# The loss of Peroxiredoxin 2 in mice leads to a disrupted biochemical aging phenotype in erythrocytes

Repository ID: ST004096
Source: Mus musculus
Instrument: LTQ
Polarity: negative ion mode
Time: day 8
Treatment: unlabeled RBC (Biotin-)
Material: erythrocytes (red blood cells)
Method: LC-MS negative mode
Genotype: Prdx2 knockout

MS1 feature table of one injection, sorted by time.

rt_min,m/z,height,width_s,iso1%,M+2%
5.79,635.5,4.8e3,11,-,-
5.79,779.4,4.3e3,5,-,-
5.79,840.5,4.0e3,2,-,-
5.79,449.4,3.7e3,7,-,-
5.79,323.3,3.6e3,29,-,-
5.79,892.3,2.8e3,4,-,-
5.79,864.5,2.6e3,2,-,-
5.79,566.6,2.0e3,5,-,-
5.79,672.6,1.8e3,4,-,-
5.80,393.4,1.0e4,4,-,-
5.80,691.0,1.0e4,8,-,-
5.80,464.5,9.9e3,11,-,-
5.80,556.3,7.9e3,4,-,-
5.80,696.5,7.2e3,1,-,-
5.80,382.7,6.2e3,4,-,-
5.80,300.4,5.9e3,6,-,-
5.80,460.7,5.2e3,2,-,-
5.80,389.0,4.9e3,2,-,-
5.80,482.5,4.5e3,6,-,-
5.80,429.0,4.4e3,2,-,-
5.80,674.6,4.2e3,5,-,-
5.80,500.4,4.2e3,4,-,-
5.80,371.2,3.6e3,3,-,-
5.80,643.4,2.6e3,5,-,-
5.80,469.3,2.5e3,3,-,-
5.81,236.3,1.1e4,7,-,-
5.81,712.0,9.2e3,3,34,-
5.81,617.4,5.3e3,6,-,-
5.81,496.4,4.3e3,4,-,-
5.81,361.4,4.2e3,8,-,-
5.81,244.1,4.0e3,10,-,-
5.81,725.8,3.9e3,6,-,-
5.81,849.2,3.8e3,4,-,-
5.81,686.7,3.3e3,5,-,-
5.81,504.3,2.6e3,3,-,-
5.81,467.5,1.9e3,3,-,-
5.81,711.1,1.2e4,3,-,-
5.81,709.3,9.1e3,3,-,-
5.81,420.5,9.0e3,10,-,-
5.81,862.5,8.8e3,5,-,-
5.81,889.2,8.2e3,5,-,-
5.81,710.5,7.9e3,3,-,-
5.81,383.3,7.4e3,8,-,-
5.81,267.3,5.6e3,3,-,-
5.81,154.2,4.5e3,19,-,-
5.81,495.4,4.2e3,3,-,-
5.81,809.3,4.0e3,4,-,-
5.81,534.6,3.6e3,6,-,-
5.81,575.8,3.3e3,3,-,-
5.81,537.5,3.2e3,3,-,-
5.81,428.2,3.2e3,2,-,-
5.81,194.2,3.1e3,11,-,-
5.81,682.5,3.1e3,3,-,-
5.81,427.5,3.0e3,7,-,-
5.82,233.2,1.1e4,5,-,-
5.82,717.0,7.8e3,2,-,-
5.82,408.9,7.7e3,3,-,-
5.82,689.5,7.1e3,5,-,-
5.82,396.6,6.9e3,18,-,-
5.82,327.3,6.9e3,13,-,-
5.82,666.2,6.4e3,4,-,-
5.82,415.2,6.2e3,5,-,-
5.82,809.0,5.9e3,8,-,-
5.82,780.4,5.0e3,11,-,-
5.82,562.6,4.5e3,8,-,-
5.82,601.4,4.3e3,3,-,-
5.82,896.2,3.9e3,3,-,-
5.82,287.3,2.5e3,2,-,-
5.83,621.7,1.5e4,32,-,-
5.83,419.5,6.8e3,6,-,-
5.83,894.2,4.6e3,6,-,-
5.83,451.4,4.3e3,6,-,-
5.83,557.4,3.9e3,3,-,-
5.83,491.4,3.3e3,4,-,-
5.83,669.6,2.9e3,3,-,-
5.84,393.1,1.1e4,5,-,-
5.84,661.9,1.0e4,10,-,-
5.84,637.5,8.3e3,7,-,-
5.84,410.6,6.1e3,5,-,-
5.84,815.9,5.6e3,5,-,-
5.84,919.0,4.1e3,3,-,-
5.84,430.4,3.5e3,3,-,-
5.84,305.3,3.3e3,9,-,-
5.84,598.2,4.2e3,3,-,-
5.84,613.5,2.9e3,4,-,-
5.84,610.3,2.6e3,6,-,-
5.85,679.1,9.0e3,5,-,-
5.85,622.7,8.2e3,12,-,-
5.85,465.6,6.1e3,6,-,-
5.85,399.8,5.2e3,5,-,-
5.85,592.7,5.2e3,3,-,-
5.85,582.0,5.1e3,3,-,-
5.85,275.2,4.1e3,5,-,-
5.85,545.5,3.8e3,6,-,-
5.85,615.5,3.2e3,6,-,-
5.85,384.5,3.2e3,10,-,-
5.85,302.6,2.6e3,2,-,-
5.85,530.4,2.5e3,3,-,-
5.85,800.6,2.4e3,3,-,-
5.85,768.6,2.0e3,3,-,-
